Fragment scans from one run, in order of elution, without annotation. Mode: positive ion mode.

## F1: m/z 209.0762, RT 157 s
209.0799 100
120.0776 24
167.0110 21
160.0723 19
168.9924 19
181.0557 17
149.0561 13

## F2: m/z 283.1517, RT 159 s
283.1498 100
265.1314 11
247.2485 4
247.1232 4
249.1169 4
163.1076 4
197.0780 4
196.0276 3
266.1478 3
169.0836 3
265.1707 3
223.1162 3
254.1544 3
125.0967 2
264.1259 2
141.0498 2
266.1232 2

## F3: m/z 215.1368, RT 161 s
215.1390 100
155.1015 22
145.0630 17
197.1527 16
93.0728 15
199.0955 12

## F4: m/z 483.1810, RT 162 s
483.1850 100
139.0666 11
434.1914 11
445.0543 11
327.1159 11
303.0933 11
267.1743 10
248.0600 10
351.1457 10
118.0818 9
366.1053 9
131.0489 9
265.0802 9
315.1142 9
194.0746 8
283.1464 8
282.0796 8
277.1209 8
281.1124 8
298.1185 7
247.0929 7
481.2426 7
424.1068 6
277.0791 6
279.0878 6
329.0695 6
464.1765 6
227.0660 6

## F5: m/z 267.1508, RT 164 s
249.1063 100
185.1359 96
207.0947 93
265.1817 90
109.0653 89
231.9639 84
209.0945 82
201.0712 64
163.0941 63
258.0955 55
265.1481 52

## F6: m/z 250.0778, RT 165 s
240.0570 100
107.0527 94
191.1129 83
239.0639 77
116.0347 72
187.0743 70
131.0818 66
117.0946 63
238.0304 61
233.1238 59
234.0402 51
219.0148 45
97.0274 42

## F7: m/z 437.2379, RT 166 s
437.2336 100
167.0644 18
403.1308 18
295.1107 16
235.0940 15
389.1687 15
338.1389 14
140.0691 13
363.1927 11
255.0706 11
225.0871 10
209.0809 8
364.1245 7
350.9261 5
189.9310 5

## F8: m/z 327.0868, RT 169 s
327.0889 100
175.0350 33
325.1556 24
177.0522 18
123.0389 12
299.1296 11
223.1257 10
244.0475 10
169.0865 9
298.2251 9
249.1490 9
311.1845 8
234.9928 8
301.9987 8
256.1027 7
201.0415 7
303.2867 7
266.1468 7
299.0892 7
183.0474 6
267.1421 6
290.1649 6
205.0526 6
165.0129 5
233.0639 5
282.1003 5
194.1235 5
309.1223 4

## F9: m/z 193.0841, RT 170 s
161.0593 100
193.0831 92
105.0672 25
157.0302 15
147.1218 12

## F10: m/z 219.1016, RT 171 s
219.0989 100
162.0435 25
189.0915 15
98.0914 14
130.9988 13
201.0941 10

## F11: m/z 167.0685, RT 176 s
167.0703 100
162.0063 19
144.0021 18
152.0429 15
121.0810 12
105.9787 8

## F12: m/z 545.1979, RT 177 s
545.1957 100
181.0489 69
167.0705 34
343.1040 33
248.9218 18
284.1503 17
539.0132 17
207.1049 16
199.0614 15
253.1126 14
421.0809 14
314.1051 13
319.1217 13
171.0612 13
221.0745 13
158.9961 12
377.0656 12
344.1139 12
299.1607 11
308.0614 11
421.2069 10
326.1947 10
425.2044 9
467.2457 9
395.0862 8
543.2648 8
398.1205 8
411.1261 7

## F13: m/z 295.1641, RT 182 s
211.0788 100
197.1194 57
235.1163 51
179.0667 48
181.0523 46
197.0220 46
193.0118 44
231.1393 42
185.1456 40
237.0906 35
259.1647 35
193.0643 21
199.1523 21

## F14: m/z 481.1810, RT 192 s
137.0576 100
285.1186 66
297.1125 56
421.1676 33
181.0462 30
151.0380 24
433.1642 21
343.1087 20
179.0779 19
225.0921 19
434.1809 19
175.0791 18
265.0905 18
327.1248 17
138.0644 17
479.1740 17
298.1082 16
237.0912 15
299.1366 15
169.0506 14
319.1027 13
250.1026 13
386.2139 13
452.1740 12
296.1000 12
301.1331 12
261.1184 12
331.1431 12

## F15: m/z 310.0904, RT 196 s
167.0670 100
245.0917 84
179.0829 61
257.1845 59
139.0764 57
230.9990 54
263.0886 53
183.9994 47
265.1325 46
294.2138 46
127.0740 42
121.0427 38
288.9743 34
275.0506 32
162.1007 31
257.7326 29
161.0630 28
256.0384 28
308.1581 28
255.9002 24
172.0966 22
229.0787 21
257.8094 16

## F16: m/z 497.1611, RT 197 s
497.1658 100
495.2266 13
307.1494 12
325.0982 11
235.0929 10
169.0905 9
183.0554 9
453.1008 9
167.0727 9
293.0635 9
437.1280 8
303.0872 8
357.1152 8
185.0958 8
241.1514 8
180.0739 7
304.0992 7
391.0616 7
307.1087 7
218.0784 7
305.1042 7
285.1114 6
253.0816 6
441.1227 6
477.1448 6
370.1103 6
443.3005 6
461.2445 6

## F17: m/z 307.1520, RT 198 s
85.0293 100
125.0944 100
139.0769 93
183.1808 81
99.0419 67
183.0605 66
260.0074 62
289.1854 58
231.0820 57
244.0493 55
291.1580 54
203.0809 50
209.0794 48
236.0886 45
290.2186 42
279.0765 38
289.1327 24
153.0474 21
244.7866 21

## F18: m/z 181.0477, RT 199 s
181.0490 100
159.9705 23
147.0380 18
116.1380 15

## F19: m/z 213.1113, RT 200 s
213.1093 100
84.9594 20
143.9960 14
167.0677 7
195.1376 7
195.8254 2

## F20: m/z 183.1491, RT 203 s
183.1471 100
156.1386 29
159.9716 29
155.0693 6
141.9594 5
138.9043 2
161.0933 1

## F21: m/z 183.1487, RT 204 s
183.1510 100
156.1380 87
165.1000 23
177.9532 21
161.0988 16
142.0475 15
159.9751 15
177.9822 15
155.0736 13
101.0766 4

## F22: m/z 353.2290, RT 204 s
353.2281 100
351.2092 11
335.2207 9
351.1762 6
237.1156 5
154.0589 4
127.0814 4
184.1086 3
331.1428 3
312.2281 3
300.1894 3
337.2115 3
234.1192 2
258.1611 2
254.0966 2
107.0500 2
289.1300 2
351.2468 2
236.0346 2
333.1141 2
293.1809 2
107.0834 2
294.1161 2
244.0938 1
307.1425 1

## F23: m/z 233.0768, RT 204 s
233.0803 100
228.9618 5
173.0782 5

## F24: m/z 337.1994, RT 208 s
337.1972 100
97.0682 16
115.0540 11
166.0492 10
189.0937 9
239.0922 8
235.1396 8
223.0832 8
260.0156 8
166.0949 8
299.0675 7
211.1299 7
291.0518 7
298.1537 7
195.0950 7
219.0615 6
170.9910 6
215.0162 6
279.1364 6
213.1586 4

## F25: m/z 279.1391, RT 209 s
279.1432 100
127.0730 35
163.0769 31
225.0870 30
223.1225 26
150.0657 24
144.0936 23
221.1154 23
221.0381 20
227.0874 20
171.0766 19
258.9154 19
133.0683 18
181.0629 14
211.0746 13
201.0409 13
238.0940 7
149.0264 5

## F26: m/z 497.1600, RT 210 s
151.0376 100
169.0508 62
313.0923 40
185.0776 35
295.0795 28
152.0430 16
227.0923 16
165.0569 12
193.0566 12
145.0478 12
279.1348 11
109.0250 10
495.2777 10
170.0538 10
495.1686 9
495.2233 9
253.0596 9
210.0722 9
326.0534 9
471.3253 8
444.2916 8
216.0717 8
235.0536 8
454.0578 8
141.0533 8
344.0511 8
175.1099 7
334.1706 7

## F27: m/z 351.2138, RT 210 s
351.2126 100
293.1722 5
235.0953 4
333.2105 4
349.1544 3
294.1837 3
133.0945 3
159.1004 3
207.0659 3
205.1165 3
165.0915 2
117.0896 2
196.1253 2
237.1036 2
305.1654 2
314.1126 2
334.2025 2
292.0916 2
173.0576 2
349.2073 2
115.1106 2
332.1907 2
291.0915 2
177.0875 1
147.1903 1
347.0154 1

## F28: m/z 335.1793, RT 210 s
335.1838 100
299.1500 44
279.1231 29
333.1632 27
306.1195 24
206.1221 22
191.1041 19
317.1971 18
94.0361 17
159.0104 17
307.0941 17
209.0986 16
204.1100 15
333.0458 15
137.0615 14
267.1274 14
300.1830 14
223.0686 13
158.1052 12
181.0520 7

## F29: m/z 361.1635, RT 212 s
361.1585 100
181.0846 47
189.0891 45
327.1884 34
343.1618 29
167.0688 28
315.1171 25
325.2075 23
345.1320 23
316.1289 22
240.0857 21
317.1299 21
328.2203 20
181.0477 19
207.1041 19
209.0455 18
292.2039 17
283.0868 17
173.0596 17
177.1041 16
307.1830 16
327.2177 16
111.0830 16
171.0999 16
179.1419 16
195.0810 15
245.1364 15
261.0992 15

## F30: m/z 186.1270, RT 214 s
163.1134 100
145.1042 30
186.1303 17
180.0168 13
162.1023 12
107.0517 11
145.0786 10
143.9959 9
121.0694 8
164.1160 6

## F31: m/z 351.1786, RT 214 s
349.1952 100
235.0905 96
349.1597 59
191.0700 35
315.1599 31
307.0506 27
207.0977 25
306.1827 25
251.1622 24
251.1330 23
293.0386 22
289.1656 21
293.1776 21
335.2048 21
237.0633 20
315.1887 20
307.1480 19
179.0618 19
249.1544 15
191.1348 14
192.0969 11
325.1436 11

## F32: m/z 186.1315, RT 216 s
163.1143 100
186.1312 57
181.1246 32
164.1111 19
127.0919 12
181.9455 10
169.0864 8
145.1073 7
137.9844 7
100.0637 6
93.0415 5

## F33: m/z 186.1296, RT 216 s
163.1137 100
181.1217 70
186.1298 68
164.1192 27
127.0936 20
107.0517 12
89.0415 11
169.0824 10
181.9539 9
182.1221 9
179.9717 6
163.2011 5

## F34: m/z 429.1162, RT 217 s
311.1099 100
427.1348 94
377.2341 88
221.0747 83
339.2215 83
304.1255 77
121.0644 74
381.1190 68
343.0789 65
139.0759 64
230.1423 64
161.0956 63
183.1100 62
222.0676 62
239.1598 62
375.2271 60
365.0547 59
287.1540 58
427.1024 58
247.1695 54
285.1786 54
357.0364 54
135.1177 53
369.1508 53
427.2589 51
267.1215 50
224.0946 47
217.0471 46

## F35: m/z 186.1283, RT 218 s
163.1158 100
186.1308 66
181.1220 26
145.0995 14
164.1156 11
93.0392 7
97.0511 7
162.0082 7
159.0171 6
182.1273 6
144.0771 6
123.0856 6
141.0830 5
162.9049 5
75.0275 5
107.0551 5
181.9492 4
183.2169 2

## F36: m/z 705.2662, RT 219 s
181.0495 100
343.1013 33
182.0529 15
199.0579 13
327.1478 6
344.1154 6
644.0243 5
177.0524 5
369.1866 5
284.0686 4
301.0628 4
345.1771 4
302.0970 4
219.1027 4
225.0872 4
271.1543 4
449.1235 4
346.1726 4
137.0560 4
389.8970 4
161.0654 3
180.0732 3
209.0879 3
417.1687 3
269.0735 3
310.9423 3
429.1106 3
175.0790 3

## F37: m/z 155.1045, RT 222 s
155.1061 100
109.1003 31
95.0859 30
137.0955 22
116.0007 15
97.0684 14
119.0818 12
85.0293 12
107.0862 8
138.0939 8

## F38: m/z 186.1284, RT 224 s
163.1148 100
181.1254 57
164.1151 26
145.0985 14
179.9523 13
127.0975 13
84.9596 11
167.1431 9
168.8464 9
146.1105 7
182.1358 5
167.1086 4
181.9451 4

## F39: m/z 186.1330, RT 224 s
163.1120 100
186.1299 95
181.1231 28
164.1152 26
127.0936 16
93.0692 12
181.9487 12
121.0704 8
145.1013 8
163.9383 7
89.0457 7
83.0889 7
163.0801 3

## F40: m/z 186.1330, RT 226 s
163.1135 100
186.1291 66
181.1246 19
164.1201 17
167.1142 11
183.0003 10
170.1205 8
127.0780 7
164.0294 5
184.1825 4

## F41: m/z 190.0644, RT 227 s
190.0612 100
159.0452 16
160.0518 16
175.0370 6

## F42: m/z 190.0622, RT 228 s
190.0644 100
165.9865 13
173.0588 12
133.0997 11
175.0365 11

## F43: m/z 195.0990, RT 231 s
195.0964 100
89.0608 16
149.1318 11

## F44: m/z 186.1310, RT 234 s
163.1136 100
186.1315 84
181.1261 41
75.0266 12
127.0979 12
178.0845 10
79.0220 8
103.0327 7
102.0399 7
121.0694 7
135.0816 6
161.1383 6
164.1247 6
125.9832 5
145.1048 5
165.0307 5
121.0968 5
164.1180 4
181.9445 4
182.1281 4
86.0610 4

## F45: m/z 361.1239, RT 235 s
329.0970 100
361.1255 70
269.0796 41
181.0429 37
165.0893 33
327.2128 24
249.1604 24
327.1772 21
258.1086 21
236.1665 20
302.0996 20
225.1243 19
119.0435 18
93.0329 17
125.0896 17
242.1090 17
315.0268 17
161.0539 16
179.0666 16
329.1278 16
149.0269 16
180.0864 16
213.0984 16
265.1803 16
107.0716 15
343.2210 15
174.1215 15
270.0533 15

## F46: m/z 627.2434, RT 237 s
209.0804 100
417.1522 27
191.0725 24
181.0480 16
177.0578 13
167.0707 11
263.0912 9
192.0757 9
181.0877 6
205.0925 6
210.0825 5
153.0924 5
211.0817 5
171.1199 5
297.0757 4
177.0959 4
356.1004 4
137.0652 4
609.3110 4
395.2150 4
122.0651 4
235.1055 4
301.1467 4
289.0842 4
358.1401 3
529.1551 3
347.0786 3
581.2266 3

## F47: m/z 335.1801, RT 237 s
335.1816 100
233.1208 7
253.1736 7
333.1722 6
181.0450 6
131.0682 5
261.1463 5
191.0261 5
230.0590 4
254.1078 4
213.1084 4
245.1521 4
265.0681 3
331.7833 2
207.8341 2

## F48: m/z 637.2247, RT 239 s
637.2261 100
251.0803 23
107.0895 15
408.1230 14
498.1860 13
219.0596 12
329.1915 12
410.2133 12
387.1374 12
635.2208 12
211.0939 11
179.0738 11
385.1462 10
305.1523 10
181.0865 9
363.1499 9
457.0936 9
333.2133 8
345.2052 8
338.1095 8
536.0839 8
203.0754 8
443.1241 8
168.1149 7
278.0808 7
440.1508 7
479.3017 7
510.3641 7

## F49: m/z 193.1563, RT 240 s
193.1601 100
133.0978 24
135.0456 23
167.1409 14
135.1153 12
145.0793 11
168.9736 4

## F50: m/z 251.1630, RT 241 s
251.1624 100
137.0556 6

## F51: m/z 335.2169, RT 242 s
335.2177 100
277.1752 24
278.1862 13
203.1386 13
139.1171 12
137.0594 12
143.0875 11
313.2166 10
333.1133 10
317.2172 10
175.9763 9
267.1214 9
230.9936 9
275.1224 9
207.0487 9
297.0855 8
187.0320 8
218.1237 8
207.1332 8
279.1565 8
167.0640 7
116.0770 3

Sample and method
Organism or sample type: Homo sapiens
MS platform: maXis
Preparation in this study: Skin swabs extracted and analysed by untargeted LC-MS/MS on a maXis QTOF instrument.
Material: skin swab
Clinical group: psoriasis
Title: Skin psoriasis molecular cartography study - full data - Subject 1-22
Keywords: Skin, Psoriasis
